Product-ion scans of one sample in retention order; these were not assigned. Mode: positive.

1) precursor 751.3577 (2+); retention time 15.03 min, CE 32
598.896:100 439.922:58 596.892:51 599.881:36 552.847:18 291.804:17 437.918:17 757.869:16 440.919:16 754.749:15 206.534:14 503.717:14 128.822:13 212.856:12 125.131:11

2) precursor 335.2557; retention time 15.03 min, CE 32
317.211:100 303.224:69 303.142:67 80.948:58 299.202:50 91.053:47 81.070:45

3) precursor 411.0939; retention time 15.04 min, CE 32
411.094:100 337.200:7 355.217:6 80.948:4 139.889:2

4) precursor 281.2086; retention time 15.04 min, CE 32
80.948:100 95.086:97 245.227:87 238.895:84 180.888:84 208.884:76 81.070:75 69.070:74 83.086:73 165.092:72 109.101:61 57.070:60 99.044:56 84.960:54 105.070:54 226.892:53 133.102:49 71.086:49 141.129:49 97.101:48 107.086:48 111.116:45 179.881:44 93.044:44 189.162:42 263.237:40 121.102:40 123.117:37 50.961:36

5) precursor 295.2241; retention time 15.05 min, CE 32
266.827:100 250.893:79 208.883:77 236.876:76 190.873:56 268.903:46 226.892:36 281.910:36 251.866:29 277.215:28 195.876:26 254.889:25 280.912:25 72.937:25 80.948:22 177.865:22 267.819:22 84.959:21 54.938:19 180.886:15

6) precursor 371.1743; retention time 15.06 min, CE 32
311.294:100 312.298:24 322.953:6 285.007:5 356.112:5 69.070:5 339.219:5 304.942:4 57.070:4 321.211:4 355.071:4 73.047:4 91.057:4 111.117:4 233.068:3 202.874:3 145.018:3 95.085:2 80.948:2 310.935:2 218.868:2 71.086:2 163.029:2 325.163:2 127.007:2 220.888:2 357.216:2 83.086:2 315.074:2 109.101:2 292.920:2 85.101:2 97.101:2 268.262:1 203.879:1 300.050:1

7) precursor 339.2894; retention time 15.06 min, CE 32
69.070:100 95.086:84 83.086:82 81.070:70 202.874:64 220.885:62 322.952:59 97.101:58 121.101:55 55.055:54 109.101:52 310.931:51 135.116:47 265.252:46 304.939:46 57.034:43 218.868:40 57.070:35 107.086:30 93.070:30 149.133:29 328.942:27 123.117:26 67.055:25 247.244:23 321.212:21 111.116:19 203.880:18 71.086:18 219.871:18 111.080:15 80.948:15 97.065:15 292.921:15 79.054:15 163.148:14

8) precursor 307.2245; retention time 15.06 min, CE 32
307.222:100 220.883:16 202.873:14 80.948:13 222.883:12 218.871:9 278.852:8 260.844:7 204.875:6 206.888:6 260.904:5 221.882:5 84.960:5 302.858:5

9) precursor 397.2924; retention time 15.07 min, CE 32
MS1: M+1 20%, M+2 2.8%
397.293:100 257.049:3 239.039:2 369.171:2 387.182:2 313.111:1 275.059:1 331.119:1 341.108:1 383.120:1 172.935:1

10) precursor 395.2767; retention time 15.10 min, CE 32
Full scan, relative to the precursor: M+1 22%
395.277:100 395.468:1 395.031:1

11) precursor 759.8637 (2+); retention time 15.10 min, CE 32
598.891:100 599.891:30 439.915:25 757.867:18 596.897:17 920.840:12 453.929:11 405.873:10 435.921:9 597.904:8 600.888:7 584.903:7 397.907:6 437.922:6 291.806:6 440.918:6 423.884:5 303.807:5 538.866:5 612.901:5 307.801:4 918.862:4 556.882:4 436.920:4 921.823:4 273.793:4 331.800:3 377.876:3 380.741:3 536.864:3 755.876:3 308.809:3 759.869:3 454.928:3 756.866:3 743.879:3

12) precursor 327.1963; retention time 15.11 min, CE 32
98.984:100 174.993:25 80.949:17 109.026:10 313.203:7 82.945:6 95.085:4 55.054:4 215.140:4 222.143:4 139.073:4 83.086:4 251.000:4 109.101:4 84.959:3 264.962:3

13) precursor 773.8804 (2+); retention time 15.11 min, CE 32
598.892:100 439.914:49 757.863:42 599.896:33 916.854:30 584.913:26 596.893:25 405.873:19 612.898:17 771.860:16 758.867:16 453.922:15 435.922:15 917.833:14 440.919:13 597.891:13 594.889:12 437.919:12 743.875:11 291.806:10 755.867:10 582.901:9 1075.793:9 585.913:9 556.885:9 397.896:8 331.799:8 600.893:7 753.879:7 626.885:7 307.796:7 613.910:6 441.905:6 467.922:6 914.854:6 380.741:6

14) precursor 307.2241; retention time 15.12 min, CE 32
220.882:100 80.948:68 202.875:59 222.884:57 278.850:53 218.869:46 261.133:35 204.874:34 221.885:28 206.889:28 219.872:26 203.873:24 51.940:23

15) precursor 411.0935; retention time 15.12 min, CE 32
411.094:100 337.205:5 80.948:4 355.215:3 141.179:3

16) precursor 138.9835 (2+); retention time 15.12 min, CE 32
268.168:100 131.672:100 87.809:99 65.223:95 113.943:93

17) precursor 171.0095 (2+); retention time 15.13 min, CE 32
110.957:100 157.018:90 108.941:86 95.933:28 74.931:28 89.071:27 156.963:19 106.957:19 72.045:15 92.946:13 78.931:13 138.951:12 96.941:11 139.005:10 124.971:9 124.937:9 136.935:9 79.939:7 126.952:7 143.002:6 128.987:6 158.018:6 62.936:5 155.002:5 97.949:5 114.971:4 142.947:4 78.950:4 154.947:3 106.943:3 120.953:3 139.072:3 189.008:3 122.958:3 83.085:3 109.948:2

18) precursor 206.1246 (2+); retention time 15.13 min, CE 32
191.972:100 177.957:71 145.967:68 127.956:51 159.946:42 163.977:20 141.936:18 173.961:15 144.959:13 83.930:12 116.053:9 102.948:8 159.981:5 101.940:4 146.969:4 192.972:4 84.937:4 99.080:4 119.951:4 178.957:3 130.943:3 67.935:3 116.963:3 192.004:3 177.990:3 114.949:3 132.959:2 206.123:2 126.949:2 181.987:2 177.920:2 128.957:2 160.947:2 145.989:2 117.055:2 88.021:2

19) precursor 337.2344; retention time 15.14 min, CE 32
218.867:100 220.883:69 202.872:58 290.966:44 308.980:44 319.195:33 189.006:30 258.863:25 201.866:20 322.916:20 219.874:18 203.880:17 208.886:17 308.896:17 80.948:16 335.163:15 67.935:14 174.989:14 216.887:13 190.872:12 305.250:12 272.953:12 242.906:12 200.857:11 51.940:11 234.899:9 185.010:9 304.939:9 203.025:9 153.023:8 302.946:8 84.937:7 90.866:7

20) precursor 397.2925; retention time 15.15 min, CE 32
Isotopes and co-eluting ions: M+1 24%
397.294:100 80.948:1 95.014:1

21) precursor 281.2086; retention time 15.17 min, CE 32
208.883:100 180.890:91 81.070:83 165.090:79 238.892:75 226.894:74 80.948:66 95.086:65 69.070:60 109.102:57 224.884:53 83.085:47 82.945:40

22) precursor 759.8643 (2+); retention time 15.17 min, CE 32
598.891:100 599.892:28 439.916:22 757.867:18 596.897:16 405.873:11 920.838:10 453.930:10 435.921:10 597.901:8 584.900:7 291.805:6 600.895:6 307.801:5 440.916:5 423.882:5 397.906:5 538.868:5 612.891:4 303.806:4 437.922:4 556.878:4 921.827:4 380.738:4 308.810:3 276.945:3 919.844:3 743.875:3 759.862:3 331.795:3 536.864:3 377.879:3 918.846:3 755.873:3 512.854:3 309.819:3

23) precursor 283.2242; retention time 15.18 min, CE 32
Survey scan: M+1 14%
283.222:100 95.085:1 135.116:1 109.101:1 83.085:1 84.960:1 81.070:1 265.251:1 121.101:1 69.070:1 57.070:1 247.243:1 67.055:1 97.101:1 107.086:1 71.085:1

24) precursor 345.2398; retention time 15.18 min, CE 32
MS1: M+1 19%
345.242:100 327.230:42 296.953:19 278.943:11 314.963:10 202.873:8 220.886:5 308.973:4 80.948:3 317.206:3 284.934:3 290.964:3 316.963:2 219.877:2 315.972:2 310.971:2 218.870:2 127.958:2

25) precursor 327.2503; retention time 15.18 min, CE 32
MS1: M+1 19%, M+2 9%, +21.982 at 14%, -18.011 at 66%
327.252:100 98.984:28 174.992:6 80.948:4 313.206:3 82.945:1 89.060:1 251.002:1 295.197:1 229.038:1

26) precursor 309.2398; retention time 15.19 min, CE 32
208.884:100 190.871:56 72.937:47 262.892:46 206.866:40 80.947:39 221.152:33 294.957:32 236.876:27 207.876:19 224.879:19 218.868:19 84.959:18 111.041:18 191.877:16 280.853:16 55.934:14 119.084:13 212.113:13 119.875:13 95.011:12

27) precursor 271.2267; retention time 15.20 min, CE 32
257.143:100 224.953:52 218.890:37 200.880:29 242.961:29 84.960:29 82.945:25 216.877:24 180.963:24 211.938:21 80.948:19 238.963:18 257.032:17 239.086:17 217.885:17 196.958:17

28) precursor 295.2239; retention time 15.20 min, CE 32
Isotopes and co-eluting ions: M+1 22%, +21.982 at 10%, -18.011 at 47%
208.884:100 266.823:89 236.878:84 250.895:73 190.874:54 268.905:49 281.913:47 248.905:35 225.887:34 84.960:31 277.216:30 254.886:29 267.824:29 80.948:25 137.095:22 226.897:22 197.891:20 251.865:19 218.870:19 281.842:19 280.839:18 224.880:17 141.128:17 165.091:17 108.880:16

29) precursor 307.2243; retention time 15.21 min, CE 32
220.880:100 80.948:76 222.883:75 204.873:68 218.869:67 278.851:64 202.874:59 260.840:40 265.176:37 84.960:33 206.890:33 219.872:32 203.880:30 221.876:29 276.232:27

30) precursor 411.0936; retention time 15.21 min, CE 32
411.093:100 80.948:7 395.698:3 261.116:3

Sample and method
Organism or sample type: Homo sapiens
MS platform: Thermo Q Exactive HF-X Orbitrap
Study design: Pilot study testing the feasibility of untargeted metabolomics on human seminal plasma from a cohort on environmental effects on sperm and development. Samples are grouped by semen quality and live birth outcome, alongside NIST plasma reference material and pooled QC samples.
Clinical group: low semen quality
Material: seminal plasma
Birth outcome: Not-live birth
Sample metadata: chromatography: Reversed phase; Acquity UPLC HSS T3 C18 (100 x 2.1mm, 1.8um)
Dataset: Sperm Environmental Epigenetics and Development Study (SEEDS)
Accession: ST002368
